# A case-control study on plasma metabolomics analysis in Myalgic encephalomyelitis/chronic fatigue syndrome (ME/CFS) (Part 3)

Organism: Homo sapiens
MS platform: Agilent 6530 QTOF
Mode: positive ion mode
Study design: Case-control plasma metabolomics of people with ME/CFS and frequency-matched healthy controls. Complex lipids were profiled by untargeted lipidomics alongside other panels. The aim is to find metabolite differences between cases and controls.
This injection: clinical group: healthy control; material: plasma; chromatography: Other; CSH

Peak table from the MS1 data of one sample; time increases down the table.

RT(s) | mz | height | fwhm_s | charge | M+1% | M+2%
426 | 646.611 | 8.5e3 | 5 | 1 | 45 | 20
426 | 440.220 | 3.6e3 | 5 | - | - | -
426 | 664.612 | 3.5e3 | 4 | - | - | -
426 | 602.581 | 3.2e3 | 6 | - | - | -
426 | 480.397 | 2.9e3 | 23 | - | - | -
426 | 865.654 | 7.4e3 | 8 | 1 | 47 | -
426 | 690.644 | 3.0e3 | 5 | - | - | -
426 | 592.953 | 2.9e3 | 4 | - | - | -
426 | 810.672 | 2.7e3 | 6 | - | - | -
426 | 902.689 | 2.5e3 | 5 | 1 | 70 | -
427 | 907.642 | 4.9e3 | 7 | 1 | 41 | -
427 | 824.672 | 4.9e3 | 7 | - | - | -
427 | 178.121 | 3.9e3 | 32 | - | - | -
427 | 620.597 | 8.1e3 | 6 | 1 | 53 | 27
427 | 151.097 | 3.5e3 | 14 | - | - | -
427 | 352.108 | 2.8e3 | 5 | - | - | -
428 | 926.549 | 1.0e4 | 7 | 1 | 46 | 76
428 | 267.255 | 5.9e3 | 34 | - | - | -
428 | 881.623 | 4.0e3 | 9 | 1 | 51 | -
428 | 254.243 | 2.5e3 | 2 | - | - | -
428 | 200.075 | 3.0e3 | 8 | - | - | -
428 | 752.571 | 2.5e3 | 3 | - | - | -
428 | 125.986 | 2.5e3 | 27 | - | - | -
429 | 258.102 | 3.2e3 | 9 | - | - | -
429 | 238.212 | 2.9e3 | 6 | - | - | -
429 | 606.970 | 2.6e3 | 7 | - | - | -
430 | 302.143 | 3.5e3 | 7 | - | - | -
430 | 1220.340 | 4.1e3 | 5 | 1 | 111 | 91
430 | 876.684 | 3.1e3 | 4 | - | - | -
432 | 765.577 | 6.5e3 | 13 | - | - | -
432 | 352.106 | 3.4e3 | 13 | - | - | -
432 | 199.175 | 2.6e3 | 4 | - | - | -
433 | 138.126 | 4.4e3 | 38 | - | - | -
433 | 252.225 | 3.1e3 | 10 | - | - | -
434 | 681.705 | 7.3e3 | 7 | - | - | -
434 | 198.862 | 3.2e3 | 3 | - | - | -
434 | 302.148 | 2.9e3 | 15 | - | - | -
434 | 338.092 | 5.9e3 | 44 | - | - | -
435 | 594.603 | 3.2e3 | 5 | - | - | -
435 | 200.075 | 3.1e3 | 10 | - | - | -
435 | 464.378 | 2.9e3 | 8 | 1 | 47 | -
435 | 680.701 | 1.2e4 | 6 | - | - | -
435 | 694.716 | 5.8e3 | 7 | 1 | 63 | -
435 | 138.123 | 3.7e3 | 4 | - | - | -
435 | 134.096 | 2.6e3 | 3 | - | - | -
435 | 283.262 | 2.5e3 | 8 | - | - | -
436 | 596.592 | 2.5e3 | 6 | - | - | -
436 | 126.105 | 2.4e3 | 5 | - | - | -
436 | 593.596 | 7.6e3 | 6 | 1 | 44 | -
436 | 300.147 | 5.5e3 | 12 | - | - | -
436 | 239.147 | 2.6e3 | 7 | - | - | -
437 | 228.103 | 4.0e3 | 9 | - | - | -
437 | 254.241 | 3.1e3 | 8 | - | - | -
438 | 878.698 | 8.0e3 | 7 | 1 | 68 | -
438 | 550.628 | 4.6e3 | 80 | - | - | -
438 | 853.687 | 3.1e3 | 9 | - | - | -
439 | 778.605 | 3.0e3 | 12 | - | - | -
439 | 258.099 | 3.4e3 | 10 | - | - | -
439 | 411.185 | 2.8e3 | 11 | - | - | -
439 | 136.063 | 2.7e3 | 8 | - | - | -
440 | 252.226 | 2.7e3 | 2 | - | - | -
440 | 820.671 | 2.6e3 | 3 | - | - | -
440 | 798.680 | 5.7e3 | 6 | 1 | 59 | 23
440 | 435.320 | 5.4e3 | 83 | - | - | -
440 | 228.107 | 5.1e3 | 6 | - | - | -
440 | 852.682 | 4.1e3 | 9 | - | - | -
440 | 640.616 | 3.1e3 | 7 | - | - | -
440 | 381.287 | 2.6e3 | 12 | - | - | -
440 | 256.821 | 2.4e3 | 8 | - | - | -
441 | 242.121 | 4.2e3 | 10 | - | - | -
441 | 748.038 | 3.1e3 | 39 | - | - | -
441 | 166.099 | 2.5e3 | 12 | - | - | -
441 | 236.167 | 6.4e3 | 154 | - | - | -
441 | 508.863 | 3.4e3 | 20 | - | - | -
441 | 250.987 | 3.4e3 | 5 | - | - | -
441 | 199.172 | 3.2e3 | 7 | - | - | -
441 | 779.593 | 2.7e3 | 3 | - | - | -
441 | 283.260 | 2.6e3 | 9 | - | - | -
441 | 150.028 | 2.4e3 | 13 | - | - | -
442 | 352.252 | 3.2e3 | 12 | - | - | -
442 | 778.590 | 3.1e3 | 4 | - | - | -
442 | 269.249 | 3.0e3 | 7 | - | - | -
443 | 300.143 | 6.1e3 | 4 | - | - | -
443 | 590.583 | 2.6e3 | 6 | - | - | -
443 | 608.596 | 7.1e3 | 5 | 1 | 47 | -
444 | 841.715 | 3.8e3 | 11 | 1 | 68 | -
444 | 792.604 | 2.8e3 | 10 | - | - | -
445 | 943.564 | 4.5e3 | 8 | 1 | 57 | -
445 | 879.674 | 8.4e3 | 9 | 1 | 44 | -
445 | 880.672 | 4.3e3 | 10 | - | - | -
446 | 302.145 | 3.2e3 | 28 | - | - | -
446 | 533.901 | 2.5e3 | 11 | - | - | -
446 | 195.123 | 4.3e3 | 6 | - | - | -
446 | 896.641 | 3.8e3 | 8 | - | - | -
446 | 616.604 | 2.6e3 | 5 | - | - | -
447 | 940.563 | 1.2e4 | 8 | 1 | 54 | -
447 | 1000.523 | 3.3e3 | 7 | - | - | -
447 | 1317.511 | 3.0e3 | 6 | 1 | 92 | 107
447 | 859.248 | 2.9e3 | 4 | - | - | -
447 | 634.612 | 7.5e3 | 6 | 1 | 55 | -
447 | 836.727 | 3.3e3 | 6 | - | - | -
447 | 381.289 | 2.7e3 | 6 | - | - | -
447 | 167.149 | 2.5e3 | 4 | - | - | -
448 | 837.683 | 1.3e4 | 7 | 1 | 53 | -
448 | 538.443 | 7.2e3 | 7 | - | - | -
448 | 895.639 | 5.4e3 | 8 | - | - | -
448 | 922.663 | 5.0e3 | 6 | - | - | -
448 | 238.210 | 3.9e3 | 5 | - | - | -
448 | 219.204 | 2.9e3 | 12 | - | - | -
448 | 533.910 | 2.9e3 | 16 | - | - | -
448 | 897.640 | 2.9e3 | 8 | 1 | 51 | -
448 | 942.562 | 8.8e3 | 8 | - | - | -
448 | 228.106 | 4.3e3 | 27 | - | - | -
448 | 178.118 | 3.2e3 | 3 | - | - | -
449 | 921.661 | 4.2e3 | 9 | - | - | -
449 | 300.287 | 3.9e3 | 36 | - | - | -
449 | 998.527 | 3.7e3 | 8 | - | - | -
449 | 242.120 | 3.3e3 | 11 | - | - | -
449 | 352.247 | 3.0e3 | 10 | - | - | -
449 | 765.577 | 5.6e3 | 60 | - | - | -
449 | 766.640 | 4.3e3 | 7 | 1 | 68 | -
449 | 200.075 | 3.3e3 | 12 | - | - | -
449 | 792.616 | 3.0e3 | 3 | - | - | -
449 | 953.594 | 2.6e3 | 8 | - | - | -
449 | 592.949 | 2.4e3 | 21 | - | - | -
449 | 828.692 | 2.4e3 | 5 | - | - | -
450 | 566.940 | 3.7e3 | 4 | - | - | -
450 | 199.174 | 3.4e3 | 10 | - | - | -
450 | 616.593 | 2.7e3 | 6 | - | - | -
450 | 254.241 | 3.2e3 | 17 | - | - | -
450 | 752.564 | 2.9e3 | 3 | - | - | -
450 | 199.169 | 2.7e3 | 5 | - | - | -
450 | 664.457 | 2.7e3 | 30 | - | - | -
451 | 698.664 | 9.9e3 | 5 | 1 | 51 | -
451 | 614.571 | 9.7e3 | 6 | - | - | -
451 | 579.533 | 5.9e3 | 6 | 1 | 50 | -
451 | 685.648 | 3.5e3 | 6 | 1 | 42 | -
451 | 544.922 | 2.7e3 | 11 | - | - | -
451 | 269.244 | 2.5e3 | 4 | - | - | -
452 | 300.284 | 3.2e3 | 3 | - | - | -
452 | 254.823 | 2.4e3 | 5 | - | - | -
452 | 656.621 | 3.3e3 | 4 | - | - | -
453 | 230.140 | 3.2e3 | 15 | - | - | -
453 | 684.647 | 6.7e3 | 7 | - | - | -
453 | 615.572 | 4.7e3 | 6 | 1 | 36 | -
453 | 957.536 | 3.4e3 | 8 | - | - | -
453 | 870.429 | 3.2e3 | 6 | - | - | -
454 | 641.585 | 5.5e3 | 10 | 1 | 62 | -
454 | 464.369 | 2.7e3 | 4 | - | - | -
454 | 242.224 | 4.5e3 | 34 | - | - | -
454 | 413.267 | 3.6e3 | 5 | - | - | -
454 | 971.547 | 3.1e3 | 5 | 1 | 54 | -
455 | 641.591 | 6.4e3 | 5 | - | - | -
455 | 667.599 | 3.1e3 | 4 | - | - | -
455 | 205.190 | 3.9e3 | 24 | - | - | -
455 | 165.112 | 3.6e3 | 23 | - | - | -
455 | 281.167 | 2.5e3 | 4 | - | - | -
456 | 258.102 | 2.9e3 | 10 | - | - | -
456 | 711.672 | 2.4e3 | 5 | - | - | -
456 | 640.587 | 1.1e4 | 5 | - | - | -
456 | 450.356 | 2.4e3 | 23 | - | - | -
457 | 724.682 | 5.4e3 | 5 | 1 | 58 | -
457 | 559.949 | 4.4e3 | 40 | - | - | -
457 | 352.250 | 3.4e3 | 10 | - | - | -
457 | 792.613 | 4.4e3 | 7 | 1 | 57 | -
457 | 1296.361 | 3.4e3 | 5 | 1 | 76 | 50
457 | 275.275 | 3.2e3 | 16 | - | - | -
458 | 352.111 | 2.9e3 | 15 | - | - | -
458 | 830.716 | 6.6e3 | 10 | 1 | 28 | -
458 | 138.125 | 3.8e3 | 17 | - | - | -
458 | 749.747 | 3.8e3 | 14 | - | - | -
458 | 199.174 | 3.0e3 | 4 | - | - | -
459 | 1295.356 | 3.4e3 | 5 | - | - | -
459 | 198.862 | 2.6e3 | 18 | - | - | -
459 | 806.627 | 2.6e3 | 9 | 1 | 68 | -
459 | 436.327 | 2.5e3 | 5 | - | - | -
460 | 829.714 | 1.1e4 | 10 | - | - | -
460 | 630.616 | 7.7e3 | 6 | 1 | 46 | -
460 | 813.699 | 5.8e3 | 6 | - | - | -
460 | 692.664 | 4.2e3 | 15 | 1 | 68 | -
460 | 650.632 | 3.7e3 | 4 | - | - | -
460 | 835.678 | 2.8e3 | 6 | - | - | -
460 | 750.740 | 2.6e3 | 6 | - | - | -
461 | 605.605 | 7.9e3 | 6 | 1 | 45 | -
461 | 269.252 | 2.8e3 | 7 | - | - | -
461 | 812.697 | 9.5e3 | 7 | - | - | -
461 | 670.615 | 3.4e3 | 10 | - | - | -
461 | 272.262 | 3.1e3 | 8 | - | - | -
461 | 252.226 | 3.0e3 | 29 | - | - | -
461 | 533.903 | 2.7e3 | 7 | - | - | -
462 | 709.716 | 8.7e3 | 6 | 1 | 49 | 15
462 | 723.730 | 6.2e3 | 5 | - | - | -
462 | 834.680 | 5.1e3 | 7 | - | - | -
462 | 644.594 | 3.6e3 | 6 | 1 | 57 | -
462 | 666.650 | 7.9e3 | 6 | 1 | 48 | -
463 | 188.055 | 6.8e3 | 41 | - | - | -
463 | 606.616 | 4.4e3 | 4 | - | - | -
463 | 230.137 | 3.9e3 | 2 | - | - | -
463 | 480.396 | 3.0e3 | 11 | - | - | -
463 | 656.590 | 2.8e3 | 9 | - | - | -
463 | 151.100 | 2.8e3 | 2 | - | - | -
463 | 592.948 | 2.5e3 | 12 | - | - | -
463 | 125.986 | 2.5e3 | 14 | - | - | -
463 | 242.223 | 5.7e3 | 10 | - | - | -
463 | 300.287 | 3.9e3 | 11 | - | - | -
463 | 464.374 | 3.8e3 | 12 | - | - | -
463 | 165.112 | 3.0e3 | 14 | - | - | -
463 | 381.278 | 2.6e3 | 5 | - | - | -
464 | 242.124 | 3.3e3 | 10 | - | - | -
464 | 684.631 | 3.1e3 | 8 | 1 | 66 | -
464 | 258.098 | 2.9e3 | 3 | - | - | -
464 | 625.625 | 2.9e3 | 6 | - | - | -
464 | 200.075 | 2.9e3 | 12 | - | - | -
465 | 369.352 | 4.5e3 | 7 | 1 | 36 | -
465 | 413.270 | 3.3e3 | 5 | - | - | -
465 | 454.232 | 3.2e3 | 20 | - | - | -
466 | 138.127 | 3.1e3 | 2 | - | - | -
467 | 464.379 | 3.3e3 | 6 | - | - | -
467 | 736.730 | 3.1e3 | 4 | - | - | -
467 | 670.606 | 3.0e3 | 6 | - | - | -
467 | 214.089 | 2.5e3 | 17 | - | - | -
467 | 750.739 | 2.5e3 | 3 | - | - | -
468 | 538.452 | 5.9e3 | 12 | - | - | -
468 | 238.209 | 3.1e3 | 5 | - | - | -
468 | 735.733 | 5.1e3 | 6 | - | - | -
468 | 258.102 | 3.5e3 | 4 | - | - | -
468 | 237.172 | 2.4e3 | 6 | - | - | -
469 | 539.455 | 3.8e3 | 6 | - | - | -
469 | 352.245 | 3.3e3 | 3 | - | - | -
470 | 198.179 | 2.7e3 | 3 | - | - | -
470 | 300.147 | 6.0e3 | 32 | - | - | -
470 | 411.182 | 2.9e3 | 4 | - | - | -
471 | 352.108 | 3.3e3 | 22 | - | - | -
471 | 413.268 | 3.1e3 | 2 | - | - | -
471 | 166.100 | 2.7e3 | 25 | - | - | -
471 | 338.092 | 7.2e3 | 91 | - | - | -
471 | 440.215 | 6.8e3 | 128 | - | - | -
471 | 650.639 | 3.9e3 | 16 | - | - | -
472 | 250.987 | 4.0e3 | 25 | - | - | -
472 | 199.172 | 3.7e3 | 9 | - | - | -
473 | 242.121 | 4.2e3 | 29 | - | - | -
473 | 464.382 | 3.3e3 | 3 | - | - | -
473 | 624.628 | 7.5e3 | 6 | - | - | -
473 | 662.642 | 5.2e3 | 5 | - | - | -
473 | 300.285 | 3.6e3 | 4 | - | - | -
473 | 283.262 | 3.4e3 | 12 | - | - | -
473 | 136.064 | 2.8e3 | 6 | - | - | -
474 | 303.305 | 2.9e3 | 4 | - | - | -
474 | 159.029 | 2.4e3 | 13 | - | - | -
475 | 413.264 | 2.7e3 | 3 | - | - | -
475 | 625.629 | 3.6e3 | 5 | - | - | -
476 | 536.436 | 8.4e3 | 7 | 1 | 54 | -
476 | 300.288 | 3.9e3 | 11 | - | - | -
476 | 450.353 | 3.0e3 | 3 | - | - | -
476 | 533.901 | 2.8e3 | 7 | - | - | -
476 | 269.250 | 2.9e3 | 4 | - | - | -
476 | 778.615 | 2.6e3 | 6 | - | - | -
477 | 907.259 | 1.3e4 | 6 | 1 | 80 | 50
477 | 178.118 | 3.3e3 | 16 | - | - | -
478 | 933.272 | 2.7e3 | 6 | 1 | 89 | 104
478 | 668.651 | 4.2e3 | 8 | - | - | -
478 | 559.950 | 3.9e3 | 22 | 1 | 46 | -
478 | 910.259 | 3.1e3 | 5 | 1 | 51 | -
479 | 238.211 | 3.5e3 | 11 | - | - | -
479 | 393.286 | 2.6e3 | 8 | - | - | -
479 | 242.124 | 3.1e3 | 5 | - | - | -
479 | 738.756 | 2.7e3 | 4 | - | - | -
480 | 230.141 | 3.8e3 | 21 | - | - | -
480 | 618.618 | 1.3e4 | 6 | 1 | 44 | 21
480 | 658.611 | 3.1e3 | 5 | - | - | -
480 | 283.259 | 3.0e3 | 6 | - | - | -
480 | 381.284 | 2.8e3 | 13 | - | - | -
480 | 151.097 | 2.6e3 | 17 | - | - | -
481 | 723.733 | 6.9e3 | 6 | 1 | 54 | -
481 | 242.227 | 4.4e3 | 5 | - | - | -
481 | 737.748 | 4.2e3 | 6 | 1 | 47 | -
481 | 548.926 | 3.3e3 | 73 | - | - | -
481 | 680.667 | 5.4e3 | 6 | 1 | 61 | -
481 | 228.104 | 4.4e3 | 6 | - | - | -
481 | 258.100 | 3.2e3 | 29 | - | - | -
481 | 275.273 | 3.2e3 | 4 | - | - | -
481 | 1369.379 | 2.6e3 | 5 | 1 | 117 | 105
482 | 252.229 | 3.0e3 | 7 | - | - | -
483 | 199.172 | 3.9e3 | 8 | - | - | -
484 | 778.636 | 2.8e3 | 7 | - | - | -
485 | 300.147 | 5.2e3 | 2 | - | - | -
485 | 551.927 | 3.9e3 | 29 | - | - | -
485 | 381.290 | 2.8e3 | 5 | - | - | -
485 | 228.102 | 4.5e3 | 5 | - | - | -
486 | 254.242 | 3.8e3 | 21 | - | - | -
486 | 426.200 | 6.9e3 | 112 | - | - | -
486 | 508.865 | 2.4e3 | 31 | - | - | -
486 | 167.151 | 2.4e3 | 7 | - | - | -
487 | 238.209 | 4.1e3 | 15 | - | - | -
487 | 493.403 | 3.9e3 | 5 | - | - | -
487 | 352.108 | 3.8e3 | 16 | - | - | -
487 | 228.107 | 4.1e3 | 5 | - | - | -
488 | 352.247 | 3.1e3 | 16 | - | - | -
488 | 542.478 | 2.6e3 | 8 | - | - | -
488 | 134.099 | 2.4e3 | 15 | - | - | -
489 | 206.090 | 4.1e3 | 20 | - | - | -
489 | 464.381 | 3.3e3 | 5 | 1 | 40 | -
490 | 726.696 | 3.8e3 | 6 | 1 | 56 | -
490 | 165.112 | 3.5e3 | 13 | - | - | -
490 | 607.569 | 3.0e3 | 7 | 1 | 61 | -
490 | 200.074 | 2.9e3 | 23 | - | - | -
490 | 369.355 | 2.5e3 | 2 | - | - | -
490 | 126.108 | 2.5e3 | 6 | - | - | -
490 | 541.471 | 9.8e3 | 7 | 1 | 26 | -
490 | 712.679 | 2.9e3 | 5 | - | - | -
490 | 390.285 | 2.5e3 | 10 | - | - | -
491 | 642.601 | 5.8e3 | 5 | 1 | 45 | -
491 | 242.224 | 5.3e3 | 36 | - | - | -
491 | 250.987 | 3.7e3 | 26 | - | - | -
491 | 300.147 | 5.9e3 | 16 | - | - | -
491 | 195.122 | 5.2e3 | 35 | - | - | -
491 | 269.250 | 3.2e3 | 13 | - | - | -
491 | 254.823 | 3.1e3 | 24 | - | - | -
491 | 748.035 | 2.5e3 | 13 | - | - | -
492 | 199.171 | 2.7e3 | 4 | - | - | -
492 | 450.357 | 2.6e3 | 30 | - | - | -
492 | 303.307 | 3.8e3 | 109 | - | - | -
492 | 283.262 | 2.7e3 | 3 | - | - | -
493 | 252.225 | 3.2e3 | 13 | - | - | -
493 | 214.091 | 2.8e3 | 7 | - | - | -
493 | 242.119 | 2.7e3 | 5 | - | - | -
493 | 643.598 | 2.5e3 | 4 | - | - | -
493 | 638.642 | 3.5e3 | 9 | - | - | -
493 | 300.289 | 3.5e3 | 10 | - | - | -
493 | 480.395 | 3.0e3 | 26 | - | - | -
494 | 214.193 | 1.3e4 | 158 | 1 | 12 | -
494 | 352.244 | 3.6e3 | 5 | - | - | -
494 | 502.825 | 2.4e3 | 8 | - | - | -
494 | 178.122 | 2.9e3 | 13 | - | - | -
494 | 467.246 | 2.4e3 | 14 | - | - | -
495 | 256.819 | 2.5e3 | 19 | - | - | -
495 | 136.064 | 4.1e3 | 21 | - | - | -
496 | 153.137 | 5.1e3 | 86 | - | - | -
496 | 302.145 | 3.3e3 | 4 | - | - | -
496 | 275.276 | 3.1e3 | 24 | - | - | -
496 | 300.286 | 3.5e3 | 9 | - | - | -
496 | 548.931 | 3.1e3 | 16 | - | - | -
496 | 592.953 | 2.5e3 | 16 | - | - | -
497 | 369.350 | 4.0e3 | 9 | - | - | -
497 | 559.948 | 3.6e3 | 17 | - | - | -
497 | 254.241 | 3.6e3 | 17 | - | - | -
497 | 560.950 | 3.7e3 | 7 | - | - | -
497 | 352.249 | 3.0e3 | 6 | - | - | -
497 | 846.292 | 2.6e3 | 5 | - | - | -
497 | 847.291 | 2.5e3 | 3 | 1 | 84 | -
498 | 159.033 | 2.8e3 | 4 | - | - | -
498 | 695.688 | 7.2e3 | 6 | - | - | -
498 | 242.121 | 3.5e3 | 6 | - | - | -
499 | 751.764 | 1.3e4 | 6 | 1 | 53 | -
499 | 413.266 | 4.2e3 | 46 | - | - | -
499 | 252.228 | 3.2e3 | 11 | - | - | -
500 | 269.250 | 2.9e3 | 4 | - | - | -
500 | 178.117 | 2.5e3 | 6 | - | - | -
500 | 267.254 | 6.7e3 | 93 | - | - | -
500 | 520.889 | 3.7e3 | 4 | - | - | -
501 | 672.625 | 8.4e3 | 6 | 1 | 54 | 20
501 | 634.643 | 6.4e3 | 6 | 1 | 27 | -
501 | 653.655 | 3.2e3 | 6 | - | - | -
501 | 538.444 | 1.2e4 | 7 | 1 | 25 | -
501 | 258.099 | 3.3e3 | 6 | - | - | -
503 | 535.426 | 5.0e3 | 6 | - | - | -
503 | 454.233 | 2.5e3 | 31 | - | - | -
503 | 521.892 | 2.5e3 | 16 | - | - | -
503 | 196.864 | 2.5e3 | 60 | - | - | -
504 | 352.244 | 2.7e3 | 5 | - | - | -
504 | 159.028 | 2.4e3 | 6 | - | - | -
505 | 300.288 | 3.8e3 | 16 | - | - | -
505 | 1443.395 | 2.9e3 | 5 | 1 | 84 | -
506 | 981.277 | 9.4e3 | 5 | 1 | 91 | 61
506 | 250.990 | 3.4e3 | 6 | - | - | -
506 | 980.277 | 9.4e3 | 6 | - | - | -
507 | 242.123 | 3.6e3 | 8 | - | - | -
507 | 778.620 | 2.6e3 | 3 | - | - | -
508 | 230.139 | 4.1e3 | 40 | - | - | -
508 | 390.283 | 2.8e3 | 10 | - | - | -
508 | 150.027 | 2.5e3 | 13 | - | - | -
509 | 138.126 | 4.3e3 | 24 | - | - | -
509 | 136.067 | 3.2e3 | 5 | - | - | -
509 | 199.169 | 2.8e3 | 8 | - | - | -
509 | 144.174 | 9.4e3 | 316 | - | - | -
509 | 736.636 | 4.0e3 | 10 | - | - | -
509 | 206.090 | 3.8e3 | 15 | - | - | -
510 | 542.483 | 9.9e3 | 6 | 1 | 49 | -
510 | 188.056 | 6.4e3 | 68 | - | - | -
510 | 302.146 | 3.3e3 | 13 | - | - | -
510 | 766.583 | 2.4e3 | 6 | - | - | -
511 | 239.148 | 3.4e3 | 10 | - | - | -
511 | 411.181 | 2.6e3 | 17 | - | - | -
511 | 165.112 | 3.2e3 | 18 | - | - | -
511 | 647.650 | 2.9e3 | 6 | - | - | -
512 | 664.659 | 1.3e4 | 7 | 1 | 50 | 19
512 | 652.658 | 8.8e3 | 7 | 1 | 58 | -
512 | 646.648 | 4.1e3 | 7 | - | - | -
512 | 199.173 | 3.0e3 | 7 | - | - | -
512 | 548.929 | 3.0e3 | 12 | - | - | -
